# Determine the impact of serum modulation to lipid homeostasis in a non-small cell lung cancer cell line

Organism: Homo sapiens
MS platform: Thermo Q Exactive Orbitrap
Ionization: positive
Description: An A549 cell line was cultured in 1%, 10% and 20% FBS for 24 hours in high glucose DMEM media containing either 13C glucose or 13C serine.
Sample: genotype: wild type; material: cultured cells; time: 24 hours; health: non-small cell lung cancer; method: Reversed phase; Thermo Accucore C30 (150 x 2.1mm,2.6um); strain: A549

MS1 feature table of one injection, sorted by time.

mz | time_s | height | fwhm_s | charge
1299.177 | 1620 | 1.1e5 | 8 | -
1293.217 | 1620 | 5.8e5 | 8 | 1
941.903 | 1620 | 3.2e5 | 16 | 1
945.916 | 1620 | 2.8e5 | 18 | 1
683.653 | 1620 | 1.2e5 | 6 | -
1045.960 | 1620 | 1.1e5 | 22 | -
937.890 | 1621 | 4.4e5 | 12 | 1
949.929 | 1621 | 2.2e5 | 16 | 1
953.943 | 1621 | 1.2e5 | 17 | -
1021.953 | 1621 | 1.1e5 | 13 | -
748.687 | 1621 | 5.5e5 | 8 | -
934.879 | 1621 | 1.7e5 | 13 | -
665.460 | 1621 | 1.0e5 | 518 | -
648.638 | 1623 | 2.6e5 | 8 | 1
646.631 | 1623 | 1.7e5 | 8 | 1
652.651 | 1623 | 1.5e5 | 7 | -
645.627 | 1623 | 1.5e5 | 8 | -
651.648 | 1623 | 1.2e5 | 9 | -
746.680 | 1624 | 5.3e5 | 8 | 1
1273.222 | 1624 | 4.2e5 | 6 | 1
1371.263 | 1624 | 1.1e5 | 5 | -
647.573 | 1624 | 7.6e5 | 9 | 1
1272.157 | 1624 | 4.9e5 | 7 | 1
594.160 | 1624 | 2.5e5 | 466 | -
749.690 | 1624 | 2.2e5 | 8 | 1
650.645 | 1625 | 2.5e5 | 7 | -
1250.174 | 1625 | 1.6e5 | 7 | 1
919.900 | 1626 | 1.2e5 | 8 | -
908.864 | 1627 | 7.0e5 | 9 | 1
921.907 | 1627 | 1.1e5 | 9 | 1
776.709 | 1628 | 4.6e5 | 8 | 1
1003.935 | 1631 | 1.5e5 | 10 | 1
1071.975 | 1633 | 1.1e5 | 17 | -
977.921 | 1634 | 1.4e5 | 10 | 1
981.934 | 1634 | 1.1e5 | 10 | -
656.633 | 1636 | 4.2e5 | 8 | 1
682.649 | 1637 | 4.2e5 | 9 | 1
661.589 | 1637 | 1.1e5 | 9 | -
798.711 | 1642 | 1.8e5 | 8 | 1
1067.958 | 1649 | 3.2e5 | 9 | 1
1065.951 | 1650 | 2.9e5 | 8 | 1
1071.971 | 1651 | 1.4e5 | 8 | 1
1041.946 | 1654 | 1.5e5 | 13 | 1
1017.951 | 1655 | 5.5e5 | 11 | 1
1024.975 | 1655 | 1.3e5 | 11 | -
1021.965 | 1655 | 3.9e5 | 10 | 1
1025.978 | 1655 | 1.4e5 | 10 | 1
1047.964 | 1655 | 1.2e5 | 8 | 1
1039.937 | 1655 | 1.2e5 | 9 | -
1014.942 | 1656 | 2.4e5 | 10 | 1
656.633 | 1656 | 2.3e5 | 8 | 1
696.758 | 1656 | 1.1e5 | 28 | -
922.879 | 1656 | 1.4e5 | 12 | -
1045.959 | 1656 | 1.0e5 | 15 | -
993.943 | 1658 | 8.0e5 | 19 | 1
996.952 | 1658 | 4.1e5 | 10 | -
991.936 | 1659 | 7.0e5 | 19 | 1
1005.983 | 1659 | 2.0e5 | 8 | 1
995.949 | 1660 | 6.8e5 | 8 | -
1001.969 | 1660 | 4.1e5 | 9 | 1
988.926 | 1660 | 3.0e5 | 10 | 1
997.956 | 1661 | 5.3e5 | 9 | 1
1007.989 | 1662 | 1.1e5 | 15 | 1
1069.975 | 1667 | 1.9e5 | 8 | -
1071.981 | 1668 | 1.6e5 | 9 | 1
1067.967 | 1669 | 2.1e5 | 8 | 1
1070.977 | 1670 | 1.4e5 | 8 | -
370.354 | 1670 | 3.6e5 | 10 | -
701.620 | 1670 | 2.3e5 | 8 | 1
722.680 | 1670 | 2.2e5 | 9 | 1
851.250 | 1670 | 1.1e5 | 205 | -
724.687 | 1673 | 1.2e5 | 12 | 1
748.696 | 1674 | 3.8e5 | 8 | 1
962.911 | 1674 | 1.8e5 | 10 | 1
965.920 | 1674 | 4.7e5 | 10 | 1
972.944 | 1674 | 2.3e5 | 12 | -
969.933 | 1675 | 4.4e5 | 10 | 1
977.960 | 1675 | 2.6e5 | 12 | 1
973.947 | 1676 | 3.7e5 | 12 | 1
752.709 | 1676 | 1.7e5 | 8 | 1
981.974 | 1676 | 1.4e5 | 12 | 1
964.917 | 1676 | 1.4e5 | 10 | -
324.201 | 1678 | 2.3e5 | 986 | -
774.712 | 1678 | 2.2e5 | 9 | 1
778.725 | 1679 | 1.1e5 | 8 | -
936.895 | 1682 | 2.2e5 | 11 | 1
947.931 | 1682 | 1.0e5 | 10 | 1
800.728 | 1684 | 1.3e5 | 8 | 1
1329.223 | 1686 | 1.1e5 | 3 | -
675.604 | 1687 | 2.9e5 | 8 | 1
1323.265 | 1688 | 1.7e5 | 6 | 1
950.910 | 1695 | 1.1e5 | 16 | 1
224.063 | 1695 | 1.5e5 | 558 | -
1005.952 | 1697 | 1.1e5 | 10 | 1
1007.957 | 1698 | 1.3e5 | 10 | 1
979.937 | 1703 | 1.2e5 | 9 | 1
1045.979 | 1704 | 1.1e5 | 9 | 1
1047.986 | 1706 | 1.3e5 | 11 | -
357.066 | 1713 | 1.1e5 | 563 | -
750.712 | 1716 | 1.4e5 | 9 | 1
287.200 | 1717 | 1.3e5 | 562 | -
341.108 | 1720 | 1.1e6 | 903 | 1
495.458 | 1720 | 1.2e5 | 552 | -
1017.961 | 1721 | 1.4e5 | 9 | -
1025.987 | 1722 | 2.2e5 | 9 | 1
1021.973 | 1722 | 4.4e5 | 9 | 1
1019.967 | 1723 | 3.9e5 | 9 | 1
1018.964 | 1723 | 1.2e5 | 8 | -
1016.956 | 1723 | 1.8e5 | 9 | -
1000.974 | 1726 | 2.9e5 | 9 | -
1005.991 | 1727 | 2.6e5 | 9 | 1
995.958 | 1727 | 5.0e5 | 9 | 1
990.941 | 1727 | 1.8e5 | 9 | -
999.972 | 1728 | 4.0e5 | 9 | -
1001.977 | 1729 | 3.9e5 | 9 | 1
992.949 | 1729 | 1.5e5 | 8 | -
369.351 | 1729 | 5.5e5 | 9 | 1
724.696 | 1729 | 4.4e5 | 8 | 1
993.951 | 1729 | 4.2e5 | 9 | 1
1010.005 | 1729 | 1.5e5 | 8 | 1
728.709 | 1729 | 1.4e5 | 8 | -
991.944 | 1729 | 1.3e5 | 10 | -
1009.001 | 1729 | 1.1e5 | 12 | -
292.133 | 1730 | 1.6e5 | 414 | -
630.621 | 1732 | 1.2e5 | 309 | -
776.727 | 1733 | 2.9e5 | 8 | 1
750.712 | 1733 | 1.4e5 | 10 | -
780.740 | 1733 | 1.2e5 | 9 | -
975.962 | 1736 | 1.1e5 | 8 | -
574.558 | 1736 | 2.0e5 | 416 | -
964.926 | 1736 | 1.5e5 | 11 | 1
979.977 | 1737 | 1.1e5 | 8 | 1
621.599 | 1738 | 1.5e5 | 583 | -
524.270 | 1739 | 8.4e5 | 983 | -
379.237 | 1739 | 7.1e5 | 842 | -
518.496 | 1739 | 1.8e5 | 413 | 1
332.119 | 1739 | 1.7e5 | 653 | -
546.528 | 1740 | 2.7e5 | 491 | -
593.569 | 1740 | 2.1e5 | 706 | -
232.075 | 1741 | 3.3e5 | 572 | 1
566.541 | 1741 | 1.2e5 | 283 | -
554.176 | 1741 | 7.7e5 | 965 | -
445.120 | 1741 | 2.6e5 | 908 | -
532.439 | 1744 | 1.2e5 | 501 | -
223.063 | 1754 | 1.0e6 | 886 | -
269.153 | 1754 | 1.6e5 | 613 | -
541.291 | 1755 | 1.3e5 | 298 | -
342.107 | 1756 | 1.8e5 | 753 | -
463.130 | 1756 | 3.0e5 | 938 | -
780.211 | 1759 | 2.1e5 | 489 | -
269.189 | 1762 | 1.6e5 | 530 | -
419.315 | 1764 | 1.1e5 | 530 | -
393.194 | 1765 | 9.3e5 | 969 | -
285.100 | 1765 | 2.3e5 | 745 | -
537.535 | 1765 | 1.2e5 | 543 | -
313.179 | 1766 | 1.3e5 | 498 | -
225.043 | 1766 | 6.1e5 | 857 | -
285.184 | 1766 | 2.5e5 | 565 | -
321.314 | 1766 | 1.2e5 | 356 | -
844.224 | 1769 | 2.0e5 | 476 | -
298.081 | 1769 | 1.3e5 | 497 | -
638.627 | 1769 | 1.2e5 | 496 | -
236.113 | 1769 | 7.0e5 | 924 | -
716.199 | 1770 | 2.0e5 | 463 | -
339.345 | 1771 | 6.6e5 | 581 | -
269.069 | 1773 | 1.2e5 | 571 | -
1100.274 | 1774 | 1.2e5 | 485 | -
778.743 | 1774 | 2.9e5 | 8 | 1
588.353 | 1774 | 1.3e5 | 254 | -
1186.288 | 1775 | 1.1e5 | 278 | -
649.630 | 1776 | 1.2e5 | 306 | -
496.275 | 1776 | 1.1e5 | 600 | -
371.162 | 1776 | 1.5e5 | 576 | -
1036.261 | 1776 | 1.4e5 | 492 | -
1314.313 | 1777 | 1.3e5 | 291 | -
271.169 | 1777 | 4.3e5 | 604 | -
587.273 | 1777 | 1.9e5 | 922 | -
310.143 | 1777 | 1.7e5 | 576 | -
1021.982 | 1778 | 1.5e5 | 8 | -
1025.997 | 1778 | 1.4e5 | 8 | -
1028.003 | 1779 | 1.1e5 | 10 | -
1023.989 | 1780 | 1.7e5 | 9 | 1
1022.985 | 1780 | 1.1e5 | 8 | -
225.060 | 1780 | 1.2e5 | 493 | -
341.304 | 1781 | 1.2e5 | 469 | -
757.682 | 1788 | 1.3e5 | 8 | 1
369.351 | 1789 | 6.2e5 | 9 | 1
756.741 | 1789 | 3.2e5 | 9 | 1
602.589 | 1789 | 1.7e5 | 385 | -
752.727 | 1790 | 9.7e5 | 8 | 1
551.270 | 1790 | 5.2e5 | 984 | -
972.249 | 1790 | 1.5e5 | 479 | 1
283.121 | 1790 | 1.9e5 | 601 | -
240.232 | 1790 | 1.1e5 | 578 | -
1378.325 | 1792 | 1.3e5 | 92 | -
1164.286 | 1795 | 1.1e5 | 479 | -
235.119 | 1797 | 1.8e5 | 465 | -
279.159 | 1799 | 3.1e5 | 921 | -
481.156 | 1805 | 1.4e5 | 377 | -
299.200 | 1813 | 2.1e5 | 432 | -
483.459 | 1816 | 2.4e5 | 369 | -
287.079 | 1817 | 2.1e5 | 585 | -
596.221 | 1817 | 1.1e5 | 561 | -
299.061 | 1820 | 5.5e5 | 896 | -
630.331 | 1820 | 1.8e5 | 420 | -
547.531 | 1820 | 1.0e5 | 465 | -
297.082 | 1820 | 6.9e5 | 907 | -
380.241 | 1820 | 2.0e5 | 419 | -
481.443 | 1821 | 4.0e5 | 534 | -
267.171 | 1824 | 2.1e5 | 680 | -
538.509 | 1834 | 1.6e5 | 445 | -
301.179 | 1838 | 1.3e5 | 558 | -
397.237 | 1839 | 1.1e5 | 490 | -
523.489 | 1848 | 1.1e5 | 431 | -
251.149 | 1848 | 1.1e5 | 425 | -
465.448 | 1849 | 1.1e5 | 330 | -
480.157 | 1851 | 4.1e5 | 914 | -
355.368 | 1851 | 1.3e5 | 498 | -
253.195 | 1852 | 1.1e5 | 512 | -
784.772 | 1854 | 2.5e5 | 9 | 1
780.758 | 1854 | 5.4e5 | 9 | 1
369.351 | 1854 | 3.2e5 | 10 | 1
360.362 | 1855 | 1.0e5 | 377 | -
209.081 | 1855 | 1.8e5 | 723 | -
786.779 | 1856 | 1.2e5 | 10 | -
512.494 | 1856 | 1.1e5 | 244 | -
586.335 | 1857 | 1.0e5 | 234 | -
511.490 | 1859 | 2.9e5 | 353 | -
357.146 | 1862 | 1.4e5 | 460 | -
389.111 | 1863 | 3.9e5 | 895 | -
482.447 | 1863 | 1.4e5 | 288 | -
851.251 | 1863 | 1.0e5 | 213 | -
399.250 | 1875 | 1.4e5 | 721 | -
555.176 | 1880 | 3.0e5 | 908 | -
595.585 | 1881 | 1.0e5 | 373 | -
369.351 | 1890 | 1.4e5 | 8 | -
652.187 | 1892 | 1.7e5 | 456 | -
908.235 | 1892 | 1.4e5 | 324 | -
371.326 | 1892 | 1.7e5 | 437 | -
406.138 | 1895 | 1.8e5 | 651 | -
588.316 | 1897 | 1.3e5 | 199 | -
322.176 | 1897 | 1.3e5 | 8 | -
371.101 | 1901 | 1.0e6 | 965 | -
338.253 | 1901 | 2.9e5 | 901 | -
250.086 | 1901 | 2.8e5 | 558 | -
539.522 | 1901 | 2.0e5 | 343 | -
498.469 | 1908 | 1.3e5 | 499 | -
442.337 | 1909 | 4.9e5 | 985 | -
358.367 | 1909 | 1.2e5 | 594 | -
311.164 | 1915 | 1.0e5 | 508 | -
281.051 | 1917 | 2.3e5 | 812 | -
1250.301 | 1920 | 1.2e5 | 125 | -
283.169 | 1923 | 1.3e5 | 546 | -
493.480 | 1923 | 1.1e5 | 350 | -
512.378 | 1934 | 1.1e5 | 550 | -
607.546 | 1945 | 1.1e5 | 275 | -
417.228 | 1958 | 4.7e5 | 938 | -
227.022 | 1959 | 1.7e5 | 470 | -
315.195 | 1961 | 2.1e5 | 602 | -
579.514 | 1966 | 1.6e5 | 426 | -
470.259 | 1968 | 1.1e5 | 611 | -
500.379 | 1969 | 6.3e5 | 1108 | -
289.058 | 1969 | 1.0e5 | 504 | -
381.297 | 1970 | 1.1e5 | 250 | -
266.159 | 1971 | 2.7e5 | 935 | -
567.554 | 1971 | 1.3e5 | 288 | -
467.428 | 1972 | 1.2e5 | 504 | -
558.421 | 1974 | 7.1e5 | 1137 | -
551.483 | 1978 | 2.3e5 | 426 | -
223.096 | 1978 | 2.0e5 | 821 | -
477.464 | 1978 | 1.2e5 | 419 | -
271.205 | 1982 | 1.5e5 | 428 | -
300.061 | 1983 | 1.0e5 | 562 | -
586.270 | 2008 | 7.8e5 | 970 | -
338.144 | 2016 | 1.8e5 | 901 | -
1143.204 | 2017 | 1.1e5 | 80 | -
523.452 | 2020 | 1.8e5 | 422 | -
1015.180 | 2024 | 1.1e5 | 111 | -
360.323 | 2030 | 4.1e5 | 316 | -
368.425 | 2031 | 3.7e5 | 414 | -
951.168 | 2033 | 1.1e5 | 87 | -
203.052 | 2039 | 1.6e5 | 58 | -
685.435 | 2042 | 1.3e5 | 136 | -
254.161 | 2043 | 3.0e5 | 188 | -
384.193 | 2051 | 1.7e5 | 86 | -
337.074 | 2052 | 2.6e5 | 101 | -
425.214 | 2055 | 1.1e5 | 70 | -
284.073 | 2058 | 1.8e5 | 64 | -
343.136 | 2059 | 1.3e5 | 57 | -
1079.193 | 2060 | 1.1e5 | 87 | -
393.297 | 2060 | 2.1e5 | 64 | -
329.156 | 2060 | 1.2e5 | 70 | -
366.108 | 2062 | 1.0e5 | 56 | -
299.043 | 2062 | 2.5e5 | 62 | -
343.208 | 2065 | 1.4e5 | 46 | -
277.061 | 2067 | 1.3e5 | 55 | -
351.057 | 2069 | 1.4e5 | 52 | -
241.101 | 2070 | 4.2e5 | 65 | -
645.272 | 2071 | 3.8e5 | 53 | -
256.104 | 2072 | 1.2e5 | 56 | -
411.093 | 2072 | 2.5e5 | 64 | -
217.104 | 2073 | 1.9e5 | 50 | -
591.224 | 2073 | 1.7e5 | 64 | -
485.112 | 2073 | 1.3e5 | 40 | 1
271.115 | 2073 | 2.5e5 | 59 | -
299.065 | 2073 | 1.2e5 | 43 | -
413.120 | 2074 | 2.8e5 | 39 | -
389.250 | 2074 | 1.6e5 | 59 | -
419.044 | 2074 | 1.5e5 | 41 | -
821.377 | 2074 | 1.1e5 | 42 | -
365.105 | 2078 | 8.1e5 | 54 | -
277.082 | 2078 | 3.9e5 | 52 | -
216.922 | 2082 | 1.6e5 | 55 | -
360.149 | 2086 | 2.0e5 | 48 | -
427.067 | 2086 | 1.4e5 | 37 | -
420.884 | 2089 | 1.6e5 | 35 | -
488.872 | 2089 | 1.1e5 | 29 | -
519.241 | 2090 | 1.7e5 | 39 | -
341.099 | 2090 | 6.3e5 | 40 | -
430.913 | 2090 | 2.8e5 | 23 | -
398.150 | 2090 | 2.3e5 | 51 | -
362.926 | 2090 | 2.2e5 | 29 | -
498.901 | 2091 | 1.6e5 | 21 | -
646.275 | 2091 | 1.3e5 | 43 | -
301.140 | 2091 | 1.3e5 | 52 | -
226.951 | 2091 | 7.0e5 | 34 | -
258.110 | 2091 | 3.3e5 | 6 | -
294.938 | 2091 | 1.5e5 | 25 | -
242.925 | 2091 | 1.2e5 | 27 | -
573.252 | 2102 | 2.8e5 | 3 | 1
218.175 | 2110 | 1.7e5 | 8 | 1
220.191 | 2110 | 3.0e5 | 9 | 1
203.176 | 2111 | 1.1e5 | 8 | 1
284.207 | 2121 | 1.7e5 | 13 | 1
220.040 | 2125 | 5.2e5 | 3 | -
201.009 | 2125 | 1.4e5 | 3 | -
280.097 | 2125 | 1.3e5 | 3 | -
471.796 | 2129 | 1.3e5 | 16 | -
513.843 | 2129 | 1.0e5 | 17 | 1
201.009 | 2130 | 6.0e5 | 2 | -
280.097 | 2130 | 5.5e5 | 2 | -
261.066 | 2130 | 3.3e5 | 2 | -
379.014 | 2130 | 1.9e5 | 3 | -
408.788 | 2130 | 1.5e5 | 4 | -
218.044 | 2130 | 1.2e5 | 3 | -
203.176 | 2133 | 2.8e5 | 10 | -
250.201 | 2139 | 1.2e5 | 6 | -
234.206 | 2139 | 1.1e5 | 8 | -
236.186 | 2140 | 1.1e5 | 6 | -
